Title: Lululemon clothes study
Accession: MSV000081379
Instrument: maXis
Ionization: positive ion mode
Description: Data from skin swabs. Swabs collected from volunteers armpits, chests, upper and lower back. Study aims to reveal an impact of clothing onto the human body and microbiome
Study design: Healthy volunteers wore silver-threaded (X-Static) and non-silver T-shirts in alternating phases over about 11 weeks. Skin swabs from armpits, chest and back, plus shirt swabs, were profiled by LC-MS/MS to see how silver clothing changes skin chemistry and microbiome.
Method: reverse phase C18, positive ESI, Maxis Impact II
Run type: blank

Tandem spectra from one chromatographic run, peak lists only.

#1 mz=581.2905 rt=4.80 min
Mass	relative abundance
581.2961	999
265.1052	523
579.2895	436
375.1940	424
579.3452	401
463.2650	308
209.0793	290
267.1641	215
506.2796	209
571.7480	209
253.1458	203
361.1631	203
198.0811	197
357.2152	192

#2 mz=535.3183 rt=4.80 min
Mass	relative abundance
535.3218	999
533.3156	301
184.0733	281
335.1887	227
265.1002	220
517.3054	173
319.1467	152
293.1718	149
265.1769	146
309.2162	129
333.1652	129
230.1237	122
357.2454	119
220.1471	115

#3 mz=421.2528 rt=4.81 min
Mass	relative abundance
421.2563	999
419.2407	186
393.1757	150
225.1424	129
255.0886	129
109.1040	125
303.1576	125
245.0432	122
237.0939	118
334.1292	118
101.0602	111
167.0802	111
239.0838	111
291.1668	111

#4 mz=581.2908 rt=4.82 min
Mass	relative abundance
335.2165	999
579.3422	858
337.1048	745
581.2944	701
265.0993	500
463.2789	470
578.3416	455
301.0971	440
578.3782	350
337.2296	320
579.2086	298
187.0770	268
336.2229	268
367.2505	261

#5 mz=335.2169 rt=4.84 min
Mass	relative abundance
335.2170	999
333.2022	137
261.0505	109
83.0845	106
172.1210	100
317.2089	98
107.0724	95
233.1110	95
295.1446	95
319.2234	95
113.0958	92
203.1005	92
317.1418	92
232.1147	89

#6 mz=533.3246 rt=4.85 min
Mass	relative abundance
373.2193	999
184.0742	500
531.2968	405
445.2502	391
217.1443	355
235.1709	355
394.2288	355
359.2513	347
387.2341	347
355.2118	333
369.2286	311
516.3201	282
225.1052	275
266.1591	275

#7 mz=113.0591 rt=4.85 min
Mass	relative abundance
113.0600	999
113.0238	227

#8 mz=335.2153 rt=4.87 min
Mass	relative abundance
335.2169	999
263.0806	307
163.1085	250
239.0783	250
223.0874	243
97.0289	235
258.1665	235
191.1438	221
279.0845	221
326.6715	221
125.0975	207
127.0743	207
175.0284	207
192.0700	207

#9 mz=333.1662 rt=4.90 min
Mass	relative abundance
213.1135	999
333.1668	952
327.0934	883
325.1730	859
89.0590	836
113.0611	836
323.1114	790
109.1081	766
101.0622	720
197.0481	720
262.8211	697
311.1779	697
286.1322	674
173.1138	650

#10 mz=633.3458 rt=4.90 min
Mass	relative abundance
189.1020	999
227.1278	892
429.2264	802
351.6700	731
540.5756	731
631.3741	695
340.0669	660
616.3489	642
409.2461	624
477.2609	624
443.2278	606
617.2316	606
378.2023	588
404.2097	588

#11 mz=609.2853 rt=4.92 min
Mass	relative abundance
609.2927	999
607.3141	294
437.2227	168
423.1934	143
359.1712	137
227.1276	131
436.1936	126
507.2946	120
351.2070	106
607.3540	106
251.1294	103
352.1706	103
235.1170	100
271.0462	97

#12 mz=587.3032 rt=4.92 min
Mass	relative abundance
399.2023	999
584.3127	842
213.1124	628
585.3107	400
569.2997	378
227.1281	357
246.1479	314
363.1868	293
570.3251	293
401.2251	285
352.1930	278
297.1301	271
423.7140	271
207.0483	264

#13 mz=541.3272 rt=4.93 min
Mass	relative abundance
541.3338	999
281.1850	432
539.2661	415
173.1317	347
227.1636	339
225.1510	330
83.0522	322
261.1161	322
337.1792	322
456.2151	313
209.1195	296
524.3624	296
167.0801	288
193.1594	279

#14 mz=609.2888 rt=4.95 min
Mass	relative abundance
609.2833	999
437.2171	620
607.3392	518
323.1402	509
312.1450	351
607.3867	333
589.3547	324
195.0562	314
225.1093	314
283.1857	314
291.1960	314
339.2120	314
476.2481	314
493.2686	314

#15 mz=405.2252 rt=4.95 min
Mass	relative abundance
405.2220	999
294.1274	362
385.2220	338
245.0651	314
360.7167	314
389.2683	314
211.0941	290
388.1729	290
187.0122	282
261.1452	274
173.0794	266
371.2199	266
264.0884	250
403.2712	250

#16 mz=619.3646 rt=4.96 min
Mass	relative abundance
617.3439	999
583.3492	684
432.2730	641
337.1044	532
601.3585	532
565.3452	510
227.1307	500
369.2276	500
415.2375	500
265.1123	478
95.0515	456
99.0484	445
133.1064	423
415.2066	413

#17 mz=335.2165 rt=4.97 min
Mass	relative abundance
335.2138	999
245.0705	666
263.0778	518
197.0987	469
233.1306	444
95.0465	432
153.0228	358
161.0959	358
212.0763	358
289.1487	358
306.1751	358
281.1888	345
277.1739	333
81.0698	321

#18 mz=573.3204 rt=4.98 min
Mass	relative abundance
556.3185	999
413.2254	831
555.3202	824
227.1325	759
385.2218	460
125.0965	452
245.1453	394
189.1125	365
243.1283	328
386.2229	321
517.3060	321
436.2720	314
571.2580	299
123.0704	292

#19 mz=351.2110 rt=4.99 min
Mass	relative abundance
351.2123	999
349.2359	436
340.1480	267
349.1999	256
111.0808	215
303.0815	197
256.1171	186
341.1147	180
143.1034	174
184.1339	168
328.0959	168
175.1106	163
187.0967	163
199.0325	163

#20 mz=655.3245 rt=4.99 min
Mass	relative abundance
655.3290	999
653.3466	358
437.2101	126
568.8283	123
185.0521	115
409.2129	104
609.3238	104
191.1471	101
353.1246	101
279.1187	98
469.1691	98
169.1226	95
297.1304	95
345.1763	95

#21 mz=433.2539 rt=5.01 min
Mass	relative abundance
433.2519	999
233.0847	402
173.1370	291
199.0548	278
431.2518	278
103.0013	243
239.1219	243
324.1432	243
382.1927	243
415.2808	243
217.1560	229
262.1340	229
351.2183	229
431.1968	229

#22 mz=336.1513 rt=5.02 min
Mass	relative abundance
314.1425	999
328.1461	443
330.1042	402
121.0593	391
333.1215	381
125.0978	371
242.1361	371
189.0629	360
317.1503	360
318.1938	340
121.0987	330
137.1162	330
321.1956	330
263.0723	309

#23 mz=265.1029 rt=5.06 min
Mass	relative abundance
265.1040	999
249.1451	267
97.0684	261
247.1426	223
177.1244	211
105.0712	199
167.0751	199
123.0460	186
191.0810	180
121.0583	174
247.2115	174
248.0827	174
165.0886	168
248.1266	136

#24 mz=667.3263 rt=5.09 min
Mass	relative abundance
667.3292	999
267.1272	395
349.2087	243
664.3925	224
265.1057	200
339.2304	185
493.2444	185
525.1169	185
109.0646	181
279.1054	176
431.2576	176
510.2192	171
189.1113	166
215.1001	166

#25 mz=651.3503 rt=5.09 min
Mass	relative abundance
651.3481	999
439.2053	283
649.3469	262
463.2995	240
363.1782	224
437.2084	224
169.0916	219
263.1411	208
288.1573	203
325.1590	203
356.1811	203
438.7338	203
335.1802	198
337.1071	192

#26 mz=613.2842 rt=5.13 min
Mass	relative abundance
613.2905	999
245.0706	623
425.1847	558
227.0556	472
283.0817	293
426.1892	220
285.1033	210
597.3400	186
227.1294	179
611.3281	179
610.2727	158
453.1768	141
423.2413	134
263.0739	131

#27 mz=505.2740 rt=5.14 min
Mass	relative abundance
505.2786	999
317.1739	803
503.2851	362
221.1106	166
155.0860	162
233.1143	162
469.3224	162
193.0647	154
496.2213	150
85.0658	146
227.1219	146
228.0913	146
462.3422	142
485.2849	142

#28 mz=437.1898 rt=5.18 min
Mass	relative abundance
437.1935	999
435.2707	386
435.2081	165
240.0437	77
257.1890	69
337.1822	69
139.0422	67
267.0937	63
350.2003	63
219.2115	61
243.2012	61
237.1123	60
133.1002	58
128.0598	56

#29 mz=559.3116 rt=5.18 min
Mass	relative abundance
119.0823	999
557.2969	899
107.0833	819
227.1267	819
335.1857	799
132.0935	779
197.1349	779
374.2379	779
213.1200	759
261.1097	759
519.2689	759
125.0959	739
210.0884	739
381.1930	739

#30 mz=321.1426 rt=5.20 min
Mass	relative abundance
321.1462	999
245.0694	896
263.0777	659
227.0596	599
125.0945	529
209.0489	396
189.1106	306
107.0836	236
135.0834	190
246.0682	170
301.0930	160
190.1242	127
281.0935	127
227.1217	123
